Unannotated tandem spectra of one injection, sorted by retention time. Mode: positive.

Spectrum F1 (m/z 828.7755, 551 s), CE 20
533.533 999
533.502 552
534.530 406
109.100 273
239.228 215
828.764 153
534.504 145
123.119 109
535.542 101
265.034 97

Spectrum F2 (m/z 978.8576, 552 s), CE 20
153.091 999
978.868 687
209.190 324
135.078 238
191.178 221
149.131 215
177.166 194
121.098 162
135.116 154
209.789 148

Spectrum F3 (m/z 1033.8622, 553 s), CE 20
795.508 999
813.241 966
747.552 540
972.805 540
747.594 409
151.072 360
806.668 327
245.188 311
803.625 311
201.163 295

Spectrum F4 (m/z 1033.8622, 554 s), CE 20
961.801 999
464.426 349
229.118 325
721.625 318
105.070 225
335.272 201
1000.898 194
269.148 186
349.260 163
711.004 163

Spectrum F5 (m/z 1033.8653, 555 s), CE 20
151.074 999
149.136 924
187.143 612
210.153 512
158.155 462
245.176 450
624.477 400
283.152 300
341.330 262
417.344 262

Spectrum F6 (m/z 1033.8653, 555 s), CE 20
1033.868 999
151.078 285
747.619 265
134.102 246
213.092 194
612.465 188
161.134 162
203.106 155
410.950 136
597.504 136

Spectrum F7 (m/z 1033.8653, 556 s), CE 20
191.104 999
380.354 618
159.113 536
187.153 398
1012.345 398
349.287 385
356.786 385
151.068 343
397.382 330
447.394 330

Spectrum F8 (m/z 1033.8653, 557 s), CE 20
1033.878 999
177.167 248
191.100 180
976.256 173
229.121 150
151.072 143
886.752 135

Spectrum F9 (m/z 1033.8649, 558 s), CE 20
544.478 999
151.075 738
747.605 590
689.486 556
206.128 431
241.195 409
283.189 397
299.197 352
244.147 340
189.154 307

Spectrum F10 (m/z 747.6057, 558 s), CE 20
149.131 999
257.120 803
151.079 774
123.117 714
107.087 558
175.150 549
147.115 456
151.069 454
121.107 448
217.192 444

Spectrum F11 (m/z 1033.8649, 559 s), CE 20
1033.875 999
804.581 504
177.157 422
747.607 403
245.230 357
395.375 211
999.610 183

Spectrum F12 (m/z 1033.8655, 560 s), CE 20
1033.863 999
179.099 364
151.074 252
763.614 211
245.218 158
1007.956 135
199.150 123
253.196 117
297.995 117
595.531 111

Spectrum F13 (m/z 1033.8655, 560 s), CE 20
109.105 999
284.797 980
1025.000 826
297.266 711
257.236 577
130.123 423
165.099 423
467.417 403
1033.872 403
152.074 384

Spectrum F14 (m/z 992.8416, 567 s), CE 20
151.076 999
229.121 933
339.235 678
177.157 477
199.151 456
257.154 277
109.098 270
121.102 266
201.170 249
189.087 235

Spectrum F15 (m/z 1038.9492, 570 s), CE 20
109.100 999
747.675 769
149.132 767
135.116 684
189.165 616
389.343 492
748.666 488
163.151 447
123.118 350
121.100 340

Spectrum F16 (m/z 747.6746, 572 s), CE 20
747.669 999
149.134 240
163.145 187
121.098 177
109.102 120
123.116 119
189.158 114
147.120 113
149.123 111
191.180 106

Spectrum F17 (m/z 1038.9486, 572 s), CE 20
163.154 999
109.101 898
137.136 732
189.163 550
747.670 544
121.098 537
269.226 533
149.129 471
123.119 430
191.176 408

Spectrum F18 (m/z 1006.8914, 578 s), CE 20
1006.879 999
153.093 635
237.222 505
137.137 459
135.075 445
389.295 293
189.168 190
989.868 168
149.127 159
135.082 140

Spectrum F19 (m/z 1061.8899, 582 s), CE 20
935.882 999
258.737 700
214.173 558
190.164 519
1061.888 420
926.720 376
311.283 350
503.796 337
806.685 324
527.500 311

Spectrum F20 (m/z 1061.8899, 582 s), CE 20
748.598 999
151.062 390
460.845 276
639.220 241
217.185 212
201.165 172
136.121 155
850.612 138
107.088 115
203.188 115

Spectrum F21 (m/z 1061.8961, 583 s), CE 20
307.259 999
314.282 372
163.135 197
747.555 197
133.095 182
156.140 182
285.255 182
135.077 160
299.262 153
245.233 139

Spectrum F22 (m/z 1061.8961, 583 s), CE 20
229.115 999
816.762 509
217.153 460
1000.534 360
775.665 330
130.122 270
283.219 270
217.206 260
173.128 240
405.354 230

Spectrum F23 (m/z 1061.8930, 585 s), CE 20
779.652 999
311.275 861
485.146 541
666.620 266
149.126 247
175.155 247
1059.969 220
206.201 211
123.099 202
107.080 192

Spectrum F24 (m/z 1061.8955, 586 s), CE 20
747.593 999
309.243 773
227.090 131
165.092 127
189.178 127
217.195 95
355.080 91
163.147 79
188.154 79
218.038 75

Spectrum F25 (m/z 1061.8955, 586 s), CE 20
1061.883 999
1029.038 306
121.087 241
747.606 217
597.561 206
533.467 200
449.421 170
297.228 165
203.108 141
420.306 135

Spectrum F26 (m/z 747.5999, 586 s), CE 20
747.604 999
151.078 615
159.118 312
109.100 289
135.113 279
189.091 268
295.186 262
323.296 228
558.450 225
177.086 215

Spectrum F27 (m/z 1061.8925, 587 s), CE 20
1061.896 999
135.122 578
161.132 578
1045.625 578
151.076 473
140.867 438
611.472 438
175.158 420
325.292 420
604.545 420

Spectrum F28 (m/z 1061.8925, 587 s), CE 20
1003.840 999
129.098 843
421.360 686
217.123 549
265.204 490
367.227 490
747.588 490
151.082 447
271.228 411
145.099 392

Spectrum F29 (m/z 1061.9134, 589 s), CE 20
1061.902 999
536.183 867
161.101 395
805.588 307
161.126 296
833.791 274
1004.837 252
122.112 230
229.197 220
475.422 220

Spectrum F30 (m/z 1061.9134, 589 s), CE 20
229.115 999
747.594 699
159.117 674
206.117 649
247.236 624
353.313 599
398.388 574
846.114 574
159.079 525
209.923 525

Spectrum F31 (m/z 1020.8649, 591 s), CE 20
151.074 999
217.192 296
201.156 277
747.600 260
163.151 207
109.100 205
229.126 195
175.151 195
123.115 194
135.118 172

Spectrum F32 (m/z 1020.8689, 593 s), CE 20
151.072 999
282.231 926
151.080 863
329.308 709
149.136 663
137.129 584
285.252 568
189.167 498
161.137 475
747.604 470

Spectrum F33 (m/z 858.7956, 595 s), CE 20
135.118 999
149.137 759
613.574 679
107.087 578
109.099 570
163.152 517
109.106 455
123.116 384
121.105 328
137.141 318

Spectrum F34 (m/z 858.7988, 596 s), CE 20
135.118 999
109.103 881
630.571 871
133.090 829
121.100 561
613.571 509
123.115 490
173.132 462
149.136 422
163.145 413

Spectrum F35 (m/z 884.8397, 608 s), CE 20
589.589 999
590.595 249
131.080 145
277.288 141
884.835 115
589.549 109
590.617 100
109.105 71
111.116 71
123.119 68

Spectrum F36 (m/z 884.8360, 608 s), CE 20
589.585 999
590.599 526
590.574 364
109.103 237
277.288 208
555.511 158
123.116 144
109.095 138
591.599 134
151.147 124

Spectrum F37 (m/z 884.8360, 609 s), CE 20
589.585 999
590.595 739
589.612 332
109.102 218
277.263 185
591.594 178
111.115 165
123.115 127
151.150 108
149.130 98

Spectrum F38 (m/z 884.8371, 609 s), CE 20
589.591 999
590.587 616
884.837 125
109.100 124
295.297 118
137.131 98
123.118 95
111.118 64
555.523 63
125.130 59

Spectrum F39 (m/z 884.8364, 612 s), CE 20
589.589 999
590.591 566
151.147 220
124.125 220
123.116 172
109.103 136
314.324 119
277.299 116
111.112 100
591.595 94

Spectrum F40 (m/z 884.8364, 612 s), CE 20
589.588 999
590.592 428
123.121 86
125.133 86
555.500 80
295.302 78
555.522 73
111.118 72
163.151 72
165.163 72

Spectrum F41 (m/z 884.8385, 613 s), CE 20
589.587 999
590.586 316
109.109 111
137.136 111
109.100 103
123.114 83
277.296 82
590.622 74
555.508 74
556.521 64

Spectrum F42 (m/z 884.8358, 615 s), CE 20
589.588 999
589.619 708
590.588 637
151.108 516
123.114 452
111.118 258
590.618 249
109.095 249
109.106 226
163.151 213

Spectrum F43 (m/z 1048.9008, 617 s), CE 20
747.593 999
151.078 690
109.097 508
187.139 447
610.440 426
135.113 350
151.072 310
152.081 260
229.125 245
191.106 201

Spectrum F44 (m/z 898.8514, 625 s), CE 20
603.601 999
604.611 425
109.102 136
898.840 74
605.608 63
111.114 45
109.110 45
137.130 42
123.116 40
123.122 38

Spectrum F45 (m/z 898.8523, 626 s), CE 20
603.604 999
604.609 577
604.581 180
109.103 142
123.116 128
109.097 124
555.512 107
309.314 94
121.092 79
125.132 77

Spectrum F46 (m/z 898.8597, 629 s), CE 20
603.610 999
604.607 392
603.575 138
556.475 98
556.506 91
123.108 90
151.146 81
111.119 80
111.096 77
278.295 73

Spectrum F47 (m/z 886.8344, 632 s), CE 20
187.142 999
109.100 860
121.099 612
203.177 548
135.121 499
163.150 447
149.128 413
190.161 406
123.116 390
161.129 373

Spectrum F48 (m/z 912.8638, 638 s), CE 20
617.621 999
618.624 376
618.596 184
912.872 184
109.100 139
123.119 110
277.280 108
619.610 72
111.118 70
291.236 69

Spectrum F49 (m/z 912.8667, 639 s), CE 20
617.614 999
618.621 584
912.864 184
619.618 112
323.327 96
111.110 78
109.099 61
111.121 59
109.105 58
151.148 56

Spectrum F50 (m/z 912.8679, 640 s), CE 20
617.619 999
618.624 473
109.102 128
912.858 121
123.115 110
619.626 95
555.518 86
111.118 80
323.328 63
277.287 62

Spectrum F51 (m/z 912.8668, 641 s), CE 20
617.621 999
618.622 579
912.857 157
109.102 120
619.632 118
111.121 100
123.113 93
111.114 77
137.129 73
555.515 66

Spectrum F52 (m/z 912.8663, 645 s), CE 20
617.613 999
618.620 311
555.516 119
912.860 86
294.297 83
619.617 68
111.117 52
165.159 51
277.292 50
125.134 49

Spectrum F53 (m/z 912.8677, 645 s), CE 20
617.622 999
618.617 401
912.865 238
109.100 195
113.130 121
555.505 108
187.153 106
111.116 83
558.221 75
619.621 72

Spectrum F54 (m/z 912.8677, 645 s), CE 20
617.613 999
555.512 409
618.601 280
912.878 269
151.143 246
556.590 164
125.134 119
109.103 93
615.606 86
277.284 81

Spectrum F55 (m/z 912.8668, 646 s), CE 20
617.618 999
618.619 745
555.516 159
556.524 149
619.616 138
289.214 132
277.290 126
125.136 122
618.585 120
111.114 92

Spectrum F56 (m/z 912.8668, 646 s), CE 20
617.606 999
109.102 516
618.623 502
912.871 374
617.635 295
137.127 242
278.286 186
165.165 143
221.226 135
556.517 124

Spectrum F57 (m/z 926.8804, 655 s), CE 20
631.630 999
632.642 392
111.124 204
555.505 158
633.658 132
109.104 91
207.199 90
151.153 88
926.867 79
633.624 73

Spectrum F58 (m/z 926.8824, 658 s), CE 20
631.634 999
632.640 454
123.119 211
109.106 146
277.215 111
926.873 102
566.694 97
277.291 92
633.662 60
137.136 59

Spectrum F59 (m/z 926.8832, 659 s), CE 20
631.637 999
632.640 356
632.443 189
555.517 143
926.888 139
277.293 121
111.119 112
137.130 95
165.153 95
556.512 73

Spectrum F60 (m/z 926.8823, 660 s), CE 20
631.623 999
632.640 719
631.646 348
633.639 176
109.099 130
123.114 106
111.115 90
140.156 87
137.131 84
485.432 74

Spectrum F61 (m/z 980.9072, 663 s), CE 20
109.103 999
121.104 676
161.135 623
175.145 561
149.137 501
123.120 493
189.161 468
681.642 445
137.135 433
107.085 393

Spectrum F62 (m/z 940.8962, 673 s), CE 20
645.662 999
646.659 611
277.291 187
109.100 169
647.659 162
111.120 158
732.678 138
555.529 128
645.613 120
125.136 97

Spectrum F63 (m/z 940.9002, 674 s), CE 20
645.651 999
646.656 387
645.679 293
109.102 153
123.118 134
111.114 130
249.188 108
555.507 107
647.649 99
351.348 66

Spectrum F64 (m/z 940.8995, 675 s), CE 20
645.653 999
646.670 594
111.117 205
555.510 199
646.637 190
277.287 185
137.131 140
647.680 130
125.128 81
599.559 74

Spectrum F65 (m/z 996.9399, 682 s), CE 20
149.134 999
109.104 607
163.144 603
996.937 536
271.212 508
163.119 501
191.183 407
137.131 402
111.121 399
460.417 378

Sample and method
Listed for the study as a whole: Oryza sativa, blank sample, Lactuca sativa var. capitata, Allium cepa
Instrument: Waters Xevo G2 Q-Tof
Run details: organism: Laurus nobilis; tissue: leaf
Data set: Food lipidomics for 155 agricultural plant products
Repository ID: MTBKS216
